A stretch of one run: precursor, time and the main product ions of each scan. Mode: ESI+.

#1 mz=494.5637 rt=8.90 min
<10%: 493.3094, 494.4959 | >10%: 494.5674

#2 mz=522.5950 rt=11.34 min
<10%: 190.9013 | >10%: 522.5975

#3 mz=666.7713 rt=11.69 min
<10%: 132.9878, 417.2487, 452.2912, 651.4263 | >10%: 666.7679

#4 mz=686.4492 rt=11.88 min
<10%: 670.7806, 671.1191 | >10%: 686.4501

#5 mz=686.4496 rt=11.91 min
<10%: 452.2911 | >10%: 686.4528

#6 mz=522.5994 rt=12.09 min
<10%: 520.2637 | >10%: 522.5994

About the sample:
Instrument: maXis
Sample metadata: run type: blank; method: maXis Impact, C18 RP-UHPLC, positive mode LC-MS/MS
Dataset: GFOP - Food - Plate4 fermented
